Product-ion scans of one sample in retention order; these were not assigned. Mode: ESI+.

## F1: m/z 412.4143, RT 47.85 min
# > 50 %
301.1411
# 15–50 %
394.4046	189.0161
# 4–15 %
338.3787	171.0056
# ≤ 4 %
393.4255	302.0822	265.1538	230.8958	145.8393	123.1167

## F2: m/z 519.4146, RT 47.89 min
# > 50 %
501.4972	463.3608
# 15–50 %
502.4524
# 4–15 %
510.9109	508.1995	487.4284	483.5415	473.4740	459.7007	457.4687	443.4752	407.2147	400.2929	265.3267

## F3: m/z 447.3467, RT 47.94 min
# > 50 %
289.0816	141.0615
# 15–50 %
307.1729
# 4–15 %
148.9514	99.0723	85.0624

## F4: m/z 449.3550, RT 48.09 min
# > 50 %
291.1261	290.1555	142.0574	141.0556
# 15–50 %
431.4118	309.2632	289.1582	85.0501
# 4–15 %
308.2347	148.9911	143.1247	100.1315	99.1321	86.0954

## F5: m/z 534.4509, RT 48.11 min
# > 50 %
517.5079	516.5984
# 15–50 %
476.5757
# 4–15 %
526.0597	490.5059	488.7787	479.4612	478.4218	475.4616	458.5219	447.5004	238.0557	237.1546	136.1375

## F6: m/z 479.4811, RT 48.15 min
# > 50 %
461.4471	193.1094	151.0560	125.0441
# 15–50 %
443.4731	435.4311	179.1115	165.0507	153.0404	139.1049	137.0495	123.0102	111.0667	109.0175

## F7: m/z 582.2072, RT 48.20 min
# > 50 %
533.2286
# 15–50 %
237.0652
# 4–15 %
532.5195	371.1347	311.1082
# ≤ 4 %
564.6831	385.1801	355.0933

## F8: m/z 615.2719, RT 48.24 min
# > 50 %
598.3054
# 15–50 %
597.6564	239.2023
# 4–15 %
596.4249	342.0339	341.0050	340.0677	241.2171	240.2224

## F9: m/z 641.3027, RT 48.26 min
# > 50 %
623.6415	585.6190	517.5516	355.4068	353.3854
# 15–50 %
624.7634	622.6349	596.6449	583.7272	500.6024	495.5415	479.3442	354.4067	283.3451

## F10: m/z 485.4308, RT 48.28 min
# > 50 %
429.2562
# 15–50 %
373.1938	344.1902	330.1768
# 4–15 %
399.2996	384.1941	383.1099	326.8445	252.9701	235.8247	221.9549	149.9580	135.0013	105.0154

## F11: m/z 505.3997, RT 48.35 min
# > 50 %
487.4896
# 15–50 %
497.1109	488.3957	445.4178
# 4–15 %
473.8205	469.5170	460.3599	446.2216	441.5418	378.2445	315.1355	295.3061	285.1794	257.2577

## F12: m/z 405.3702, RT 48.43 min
# > 50 %
293.2268
# 15–50 %
387.4375
# 4–15 %
388.3627	369.3420	294.2792
# ≤ 4 %
167.1606

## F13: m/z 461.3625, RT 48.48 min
# > 50 %
321.2171	307.1852	303.1117	289.0998	155.0597	141.0542	99.0620
# 15–50 %
85.0480
# 4–15 %
166.9966	148.9669	97.1047
# ≤ 4 %
443.4641	113.0563

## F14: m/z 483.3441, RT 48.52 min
# > 50 %
465.4478	343.2194	329.2454
# 15–50 %
466.4875	427.1914	423.4194
# 4–15 %
475.4202	437.4335	344.2534	330.2752

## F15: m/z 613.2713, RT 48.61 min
# > 50 %
596.2575
# 15–50 %
340.0344	239.1559
# 4–15 %
595.2150

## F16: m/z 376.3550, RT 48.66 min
# > 50 %
358.4343
# 15–50 %
359.4135	340.3660	331.2805	319.2208	313.2066	293.2378	279.9879	229.2422
# 4–15 %
317.3211	316.3448	253.1815	245.2058	111.0257

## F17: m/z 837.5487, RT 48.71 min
# > 50 %
652.6668
# 15–50 %
778.7592
# 4–15 %
651.7313
# ≤ 4 %
779.5677	577.7068

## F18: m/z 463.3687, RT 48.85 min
# > 50 %
445.5121	351.2517
# 15–50 %
446.3846	323.3136	305.1899	304.2491	291.1642	290.1509	289.0614	156.0963	142.0672	141.0567	99.0533	85.0555

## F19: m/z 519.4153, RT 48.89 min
# > 50 %
501.4717
# 15–50 %
502.5429
# 4–15 %
511.2043	510.4359	504.2266	491.7775	474.3508	451.4838	262.2957	193.1801
# ≤ 4 %
489.5404	441.4218	307.3312	261.2125

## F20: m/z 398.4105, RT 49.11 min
# > 50 %
380.4252	299.2624
# 15–50 %
381.3607	339.2927	199.1436
# 4–15 %
363.3801	362.3066	357.2079	343.3039	340.1336	338.2508	212.2091	201.2016	155.1190

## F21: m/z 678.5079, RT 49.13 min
# > 50 %
623.4586	184.0088
# 15–50 %
567.3898	340.4041
# 4–15 %
185.0107
# ≤ 4 %
661.7367	607.5343	551.4722

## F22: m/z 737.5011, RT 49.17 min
# > 50 %
184.0733
# 15–50 %
185.0770
# 4–15 %
639.4352	596.4796	552.5080
# ≤ 4 %
583.2221	567.0062	363.7637	349.3857	178.8562	136.0240	121.0357	91.1140

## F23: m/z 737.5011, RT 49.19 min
# > 50 %
552.6082
# 15–50 %
596.5507
# 4–15 %
719.6276	718.6837	679.5622	639.5692	551.5871	184.0553
# ≤ 4 %
720.6504	625.6660	595.6296

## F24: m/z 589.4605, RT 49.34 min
# > 50 %
571.6588	531.4962
# 15–50 %
544.7100
# 4–15 %
572.6470	570.7303	553.5955	533.5033	529.3397	353.3556	339.3825	327.3661	265.3006	251.2811	135.1110

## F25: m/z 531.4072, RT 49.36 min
# > 50 %
345.2963
# 15–50 %
513.5132	291.2406	273.2055
# 4–15 %
111.0407
# ≤ 4 %
512.6818	475.4446	167.1801	125.1490

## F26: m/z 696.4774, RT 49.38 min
# > 50 %
679.4593
# 15–50 %
648.5043
# 4–15 %
640.4878
# ≤ 4 %
680.0709	639.7602	622.5195

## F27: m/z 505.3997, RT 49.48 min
# > 50 %
487.5068
# 15–50 %
488.4975	447.4330	445.4915
# 4–15 %
496.8517	474.5443	469.6530	463.6534	449.4781	265.2951
# ≤ 4 %
459.4538	429.7612	266.3145	221.0884

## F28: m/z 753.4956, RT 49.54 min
# > 50 %
184.0648
# 15–50 %
735.5703	721.7358	706.6379	695.6622	694.7939	693.4089	677.6504	659.6123	564.7631	184.9306
# 4–15 %
736.5591	666.5652	523.2592

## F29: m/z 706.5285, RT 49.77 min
# > 50 %
184.0016
# 15–50 %
184.9993
# 4–15 %
185.9808
# ≤ 4 %
688.7479	339.9891

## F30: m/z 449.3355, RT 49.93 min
# > 50 %
431.4558	291.1946	290.2163	141.0829
# 15–50 %
413.4828	391.4799	309.3245	308.3652	142.0960
# 4–15 %
432.3212	403.8572	361.6670	163.1729	143.0618

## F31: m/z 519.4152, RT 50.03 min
# > 50 %
502.5291	487.7676	474.5328	459.4498	358.4217
# 15–50 %
510.7333	500.6035	491.5050	463.4424	443.4826	431.4852	355.7875	311.0156	207.2099

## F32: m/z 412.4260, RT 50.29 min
# > 50 %
301.1409
# 15–50 %
394.4050	300.3263	189.0157
# 4–15 %
384.4174	171.0054
# ≤ 4 %
353.1513	338.3393	255.8906	254.8598	123.1172	113.9890	111.1165	95.0852

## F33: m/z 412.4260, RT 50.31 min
# > 50 %
301.2684
# 15–50 %
393.7165	377.2333
# 4–15 %
403.7019	402.7409	385.4228	369.7442	351.3910	339.3573	338.3811	270.2606	266.1957	184.1519	183.1851

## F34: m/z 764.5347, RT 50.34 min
# > 50 %
579.5257	184.0734
# 15–50 %
666.4589
# 4–15 %
578.5204	577.5172	185.0770	95.0855
# ≤ 4 %
623.4968	581.4523	265.2575	135.1166	123.1174	121.1017	109.1011

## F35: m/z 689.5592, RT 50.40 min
# > 50 %
183.9668
# 4–15 %
671.5874	548.4995

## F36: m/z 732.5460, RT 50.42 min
# > 50 %
184.0194
# 15–50 %
185.0056
# 4–15 %
578.6096	186.0146
# ≤ 4 %
715.5767

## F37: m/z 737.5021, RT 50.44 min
# > 50 %
639.4401
# 15–50 %
184.0735
# 4–15 %
345.1840	327.1744	299.1427
# ≤ 4 %
661.4407	605.3756	473.1693	317.1525	185.0779

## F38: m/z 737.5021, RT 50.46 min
# > 50 %
639.6054
# 15–50 %
552.6456
# 4–15 %
679.5982
# ≤ 4 %
678.6537	596.7221	481.3737	184.0135

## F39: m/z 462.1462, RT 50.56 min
# > 50 %
360.0292	342.0179
# 15–50 %
430.0889	359.0284	341.0181	149.0448
# 4–15 %
225.0441	223.0640	150.0440
# ≤ 4 %
325.9875	285.3020	192.0121	150.8508	133.9668

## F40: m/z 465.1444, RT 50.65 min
# > 50 %
362.0266	344.0158
# 15–50 %
432.0878	361.0263	360.0290	343.0160	342.0179	149.0448
# 4–15 %
341.0164	327.9884	167.0547	151.0417	150.0441	109.1004

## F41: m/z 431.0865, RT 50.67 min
# > 50 %
343.0785
# 15–50 %
361.0497	342.0925	341.1140
# 4–15 %
360.0792	359.0768

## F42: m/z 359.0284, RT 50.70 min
# > 50 %
322.7979	310.2266	308.9031	252.1294	139.8563

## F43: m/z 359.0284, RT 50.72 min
# > 50 %
341.3732
# 15–50 %
342.3587	315.3036	303.3288	284.3537	256.3168	233.1723	229.2686	163.1134	134.9945
# 4–15 %
285.2787	192.8334	129.0361	125.1364

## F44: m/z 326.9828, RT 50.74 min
# > 50 %
326.9845
# ≤ 4 %
311.9593	310.9624

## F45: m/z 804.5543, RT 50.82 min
# > 50 %
183.9965
# 15–50 %
744.5654
# 4–15 %
745.6719
# ≤ 4 %
620.5593

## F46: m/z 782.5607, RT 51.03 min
# > 50 %
183.9665
# 15–50 %
723.5102	184.9374
# 4–15 %
628.5748	186.0262
# ≤ 4 %
765.6948	641.5192	599.6241	528.3436

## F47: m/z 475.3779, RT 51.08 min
# > 50 %
149.0234
# 4–15 %
363.1740	167.0337
# ≤ 4 %
307.1100	102.1272

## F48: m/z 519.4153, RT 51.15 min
# > 50 %
501.5595
# 15–50 %
502.5110
# 4–15 %
503.2856	483.5572	460.4905	459.4872	431.8884	417.3353	407.4309	393.4278	249.1762	239.1748
# ≤ 4 %
263.2133	221.2368

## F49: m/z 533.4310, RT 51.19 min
# > 50 %
515.5563
# 15–50 %
516.4128
# 4–15 %
514.6917	505.5847	497.6643	487.5572	475.6578	474.7709	473.5359	457.4692	455.5254	405.4850	337.3258	319.3833

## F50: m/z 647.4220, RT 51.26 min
# > 50 %
647.4226	591.3602	535.2976
# 4–15 %
479.2349

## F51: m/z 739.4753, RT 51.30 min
# > 50 %
598.5546
# 4–15 %
722.5146	641.4941	597.5879
# ≤ 4 %
721.9045	679.4918	647.5643	184.0064

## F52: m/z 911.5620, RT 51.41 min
# > 50 %
651.5916	282.9654
# 15–50 %
629.6005
# 4–15 %
669.6507
# ≤ 4 %
780.5978

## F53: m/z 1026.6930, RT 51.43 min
# > 50 %
540.6099
# 15–50 %
864.8146	702.7249	522.6909
# 4–15 %
864.1655
# ≤ 4 %
1009.0673	1008.3743

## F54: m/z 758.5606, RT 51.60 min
# > 50 %
183.9953
# 15–50 %
604.6269	184.9716
# 4–15 %
740.7158	186.0835
# ≤ 4 %
741.7054	699.6362	603.7086	503.3414	281.0479

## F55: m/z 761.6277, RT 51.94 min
# > 50 %
184.0174
# 4–15 %
743.8096	718.5889	703.6548	620.7134	576.6218	185.0053
# ≤ 4 %
744.6646	702.7326	701.8045	663.5950	523.4154	502.4770	476.4032

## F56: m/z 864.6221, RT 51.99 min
# > 50 %
806.6017	679.6294
# 4–15 %
847.6432	846.7402	843.7334	805.5809	779.6421	681.5291	184.0528
# ≤ 4 %
853.0371	804.5820	647.5600	570.4880	235.9925

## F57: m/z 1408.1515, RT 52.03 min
# > 50 %
887.7450	886.7620	704.6870	703.7264
# 15–50 %
888.7258	705.6730
# 4–15 %
718.6884
# ≤ 4 %
717.6912	686.6912	685.6578

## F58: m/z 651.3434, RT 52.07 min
# > 50 %
634.3016	295.2896
# 15–50 %
322.0449
# 4–15 %
277.3099
# ≤ 4 %
633.1429	632.2899	295.9153

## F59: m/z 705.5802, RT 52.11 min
# > 50 %
184.0735
# 15–50 %
185.0770
# 4–15 %
186.0777
# ≤ 4 %
124.9999

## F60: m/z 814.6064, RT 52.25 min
# > 50 %
629.6494
# 15–50 %
756.6104
# 4–15 %
673.5919	628.7719
# ≤ 4 %
627.6274	183.9729

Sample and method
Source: Homo sapiens
Acquired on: LTQ Orbitrap Velos
Sample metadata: treatment: icMERS-CoV infection; method: lipidomics LC-MS/MS, positive mode, HSS T3, LTQ Orbitrap Velos; time: 12 h; material: primary lung fibroblasts
Data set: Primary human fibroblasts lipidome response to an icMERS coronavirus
